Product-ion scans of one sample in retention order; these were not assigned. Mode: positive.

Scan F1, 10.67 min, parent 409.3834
50-100%: [81.0704; 95.0859; 109.1014; 137.1326]
20-50%: [69.0704; 107.0859; 119.0858; 121.1015; 123.1170; 135.1171; 147.1169; 149.1326; 161.1324]
5-20%: [55.0548; 57.0705; 83.0862; 93.0702; 97.1013; 111.1169; 133.1010; 159.1166; 163.1483; 173.1330; 175.1481; 177.1641; 189.1636; 191.1789; 201.1638; 203.1799; 217.1968; 257.2262; 259.2424; 271.2406; 308.8095; 409.3843]
0-5%: [243.7467]

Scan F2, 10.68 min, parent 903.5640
50-100%: [460.2252; 492.2519; 519.2390; 825.5308]
20-50%: [459.2174; 461.2315; 473.2335; 505.2200; 515.2443; 520.2456; 531.2391; 635.2868; 826.5350]
5-20%: [474.2406; 485.2343; 487.2480; 493.2573; 501.2242; 503.2436; 504.2535; 513.2282; 514.2342; 532.2438; 533.2554; 547.2759; 548.2808; 559.2352; 575.2686; 591.2589; 592.2681; 593.2759; 606.2845; 703.3494; 809.5355; 853.5182; 885.5545]

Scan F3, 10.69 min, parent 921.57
50-100%: [531.2385; 532.2420]
20-50%: [477.2619; 486.2387; 504.2476; 516.2469; 533.2452; 559.2333; 560.2368; 592.2630]
5-20%: [81.0704; 311.2942; 460.2189; 461.2265; 476.2614; 478.2654; 485.2346; 487.2408; 501.2236; 503.2425; 505.2558; 513.2282; 514.2310; 515.2428; 517.2495; 542.2267; 561.2401; 591.2585; 593.2658; 600.2671; 628.2621; 660.2920]
0-5%: [95.0859; 459.2183; 661.2894]

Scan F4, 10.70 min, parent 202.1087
50-100%: [161.0820]
5-20%: [79.0294; 93.0453; 120.0556; 179.0927; 202.1085]
0-5%: [121.0636; 134.0712; 159.1168]

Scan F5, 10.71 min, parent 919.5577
50-100%: [531.2393]
20-50%: [476.2585; 485.2336; 503.2443; 504.2503; 515.2444; 559.2339; 591.2601]
5-20%: [459.2168; 477.2698; 513.2290; 532.2428; 541.2225; 560.2368; 592.2623; 599.2670; 627.2609; 659.2858]
0-5%: [63.9927; 460.2230; 516.2491; 545.2547]

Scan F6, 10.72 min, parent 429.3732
50-100%: [165.0909]
5-20%: [57.0706; 69.0705; 71.0861; 81.0703; 85.1016; 95.0858; 149.0957; 163.1116; 164.0829; 175.1117; 177.0908; 191.1064; 205.1222; 311.2943]
0-5%: [109.1015; 166.0948; 219.1377]

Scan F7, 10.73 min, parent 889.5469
50-100%: [533.2186]
20-50%: [561.2131]
5-20%: [69.0705; 487.2108; 505.2221; 506.2268; 517.2242; 523.2379; 534.2201; 551.2270; 593.2401; 611.2554]
0-5%: [515.2067; 550.2196; 594.2452]

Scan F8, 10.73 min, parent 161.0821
50-100%: [120.0558; 121.0638; 161.0822]
20-50%: [79.0296; 93.0451; 134.0712]
5-20%: [67.0297; 68.0501; 80.0373; 95.0608; 105.0702; 119.0605; 119.0857; 133.0639; 138.0663]
0-5%: [54.0345; 69.0453; 81.0452; 96.0447; 107.0606; 133.1011]

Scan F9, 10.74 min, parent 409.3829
50-100%: [95.0858; 109.1013; 137.1324]
20-50%: [81.0703; 107.0857; 121.1014; 123.1168; 135.1168; 147.1169; 149.1323; 161.1323; 163.1480; 203.1804]
5-20%: [55.0549; 69.0704; 83.0860; 93.0702; 97.1014; 105.0701; 111.1169; 119.0858; 133.1013; 151.1477; 175.1483; 177.1635; 189.1642; 191.1797; 201.1636; 205.1944; 217.1952; 231.2094; 257.2253; 259.2422; 271.2426; 409.3827]
0-5%: [57.0706]

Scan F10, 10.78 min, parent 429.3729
50-100%: [165.0907]
20-50%: [57.0705]
5-20%: [69.0703; 71.0860; 81.0703; 85.1016; 95.0859; 149.0957; 163.1114; 164.0828; 177.0909; 191.1064; 205.1216; 219.1379]
0-5%: [175.1114; 311.2935]

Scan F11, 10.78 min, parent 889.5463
50-100%: [533.2182]
20-50%: [561.2127]
5-20%: [487.2123; 505.2230; 517.2230; 534.2205; 551.2285; 593.2392]
0-5%: [69.0704; 489.2332; 506.2277; 515.2051; 523.2377; 543.2018; 611.2484]

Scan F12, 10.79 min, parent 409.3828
50-100%: [81.0703; 95.0859; 109.1014; 123.1169; 135.1168; 149.1324]
20-50%: [69.0704; 107.0858; 121.1013; 133.1011; 137.1324; 147.1168; 161.1321; 163.1479; 191.1794; 203.1791; 205.1949]
5-20%: [55.0548; 57.0706; 67.0548; 83.0859; 93.0702; 97.1015; 105.0701; 111.1170; 119.0853; 175.1481; 177.1634; 189.1631; 201.1636; 217.1956; 231.2106; 243.2103; 257.2257; 271.2421; 409.3810]

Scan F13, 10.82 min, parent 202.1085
50-100%: [161.0822]
5-20%: [93.0453; 120.0557; 179.0928; 202.1085]
0-5%: [79.0297; 121.0636]

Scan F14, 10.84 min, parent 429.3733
50-100%: [165.0911]
5-20%: [57.0706; 71.0862; 81.0705; 85.1017; 95.0861; 149.0961; 163.1117; 164.0831; 166.0941; 175.1118; 177.0913; 191.1070; 205.1224; 311.2939]
0-5%: [109.1014; 219.1380]

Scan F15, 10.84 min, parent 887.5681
50-100%: [533.2556; 593.2753; 827.5455; 887.5647]
20-50%: [459.2179; 460.2238; 473.2339; 487.2504; 515.2436; 575.2658; 828.5504]
5-20%: [81.0703; 461.2331; 474.2348; 503.2437; 516.2471; 517.2578; 519.2377; 520.2446; 534.2562; 547.2733; 549.2499; 592.2708; 594.2797; 799.5471; 809.5363; 810.5277]
0-5%: [95.0858; 119.0860; 121.1009]

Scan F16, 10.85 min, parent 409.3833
50-100%: [95.0860; 109.1013; 123.1170; 149.1327]
20-50%: [69.0704; 81.0704; 107.0856; 121.1013; 135.1170; 137.1326; 147.1167; 161.1321; 163.1479; 191.1795; 203.1794; 217.1940; 409.3811]
5-20%: [57.0706; 83.0858; 93.0700; 97.1017; 105.0700; 119.0857; 133.1011; 151.1476; 173.1316; 175.1480; 177.1639; 187.1472; 189.1633; 205.1955; 231.2112; 257.2267; 259.2417; 271.2417; 314.8166]

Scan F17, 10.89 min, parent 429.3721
50-100%: [165.0910]
20-50%: [57.0706]
5-20%: [71.0861; 81.0705; 85.1016; 95.0860; 149.0961; 163.1116; 164.0831; 175.1121; 177.0910; 191.1067; 205.1225; 219.1368; 311.2936]
0-5%: [69.0704; 166.0946; 201.1273]

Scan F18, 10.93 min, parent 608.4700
50-100%: [329.1722]
20-50%: [330.1752]
5-20%: [161.0573; 179.0674]

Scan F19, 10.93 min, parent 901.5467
50-100%: [545.2182]
20-50%: [499.2125; 517.2233; 529.2238; 546.2214; 573.2130]
5-20%: [518.2281; 527.2088; 535.2350; 555.2022; 574.2161; 605.2389]
0-5%: [69.0704; 473.1923; 500.2224; 501.2369; 530.2267; 563.2283]

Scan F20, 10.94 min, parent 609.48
50-100%: [329.1718; 330.1751]
20-50%: [331.1770]
5-20%: [161.0571; 165.0908; 179.0678; 311.2945]

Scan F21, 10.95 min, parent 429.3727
50-100%: [165.0907]
5-20%: [57.0705; 71.0860; 81.0702; 85.1014; 95.0859; 109.1012; 149.0957; 163.1113; 164.0829; 166.0942; 175.1117; 177.0905; 191.1064; 205.1219; 219.1375]
0-5%: [69.0702; 311.2940]

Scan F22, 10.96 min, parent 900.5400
50-100%: [545.2194]
20-50%: [499.2137; 517.2244; 529.2245; 573.2142]
5-20%: [527.2087; 535.2355; 555.2036; 561.2139; 563.2296; 605.2402]
0-5%: [69.0706; 473.1938; 562.2199]

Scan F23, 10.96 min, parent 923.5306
50-100%: [551.2062]
20-50%: [595.1962]
5-20%: [552.2096; 569.2178; 601.2409; 645.2308]
0-5%: [585.2145; 586.2200; 596.1999; 627.2242]

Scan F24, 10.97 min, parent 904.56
50-100%: [546.2209; 547.2231]
20-50%: [500.2161; 501.2215; 518.2258; 519.2314; 530.2251; 531.2315; 545.2175; 548.2253; 574.2153; 575.2175]
5-20%: [69.0703; 460.2235; 474.1927; 492.2574; 499.2119; 502.2345; 503.2328; 517.2209; 520.2404; 528.2104; 529.2197; 532.2380; 536.2360; 537.2418; 556.2040; 557.2066; 564.2308; 565.2350; 573.2132; 576.2188; 606.2396; 607.2438]
0-5%: [83.0858]

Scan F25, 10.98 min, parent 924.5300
50-100%: [551.2050; 552.2081]
20-50%: [595.1940]
5-20%: [569.2156; 586.2169; 596.1984; 645.2306]
0-5%: [523.2092; 553.2111; 585.2119; 601.2399; 646.2332]

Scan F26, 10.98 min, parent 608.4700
50-100%: [329.1730]
20-50%: [330.1766]
5-20%: [161.0579; 179.0681]
0-5%: [191.1040]

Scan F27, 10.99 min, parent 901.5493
50-100%: [545.2165]
20-50%: [499.2111; 517.2217; 529.2214; 573.2112]
5-20%: [473.1911; 518.2262; 535.2330; 546.2194; 555.2005; 574.2147; 605.2362]
0-5%: [69.0702; 500.2220; 527.2067; 530.2250; 563.2259]

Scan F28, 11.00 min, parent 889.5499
50-100%: [533.2195]
20-50%: [505.2247; 551.2298; 561.2137; 593.2401; 611.2513]
5-20%: [69.0706; 461.1947; 477.1859; 487.2137; 504.2107; 506.2279; 517.2253; 519.2023; 523.2386; 534.2220; 550.2190; 552.2394; 565.2473; 579.2216; 594.2407; 612.2543]
0-5%: [83.0862; 97.1017; 515.2082; 538.2195; 549.2134]

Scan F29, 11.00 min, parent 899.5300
50-100%: [517.2245; 561.2144]
20-50%: [593.2406; 621.2354]
5-20%: [489.1849; 501.1902; 505.1855; 515.2090; 516.2170; 533.2208; 535.2366; 545.2186; 548.2056; 562.2206; 563.2297]
0-5%: [69.0706; 518.2298; 549.2554; 620.2271]

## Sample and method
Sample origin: Euphorbiaceae
Mass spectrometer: Q-Exactive Plus
Preparation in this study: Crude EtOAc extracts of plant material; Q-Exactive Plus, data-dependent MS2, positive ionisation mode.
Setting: New Caledonia
Method: Q-Exactive Plus, ddMS2, positive mode
Extract: ethyl acetate
Material: plant crude extract
Project: New Caledonian Euphorbiaceae part1
Keywords: euphorbiaceae, new-caledonia
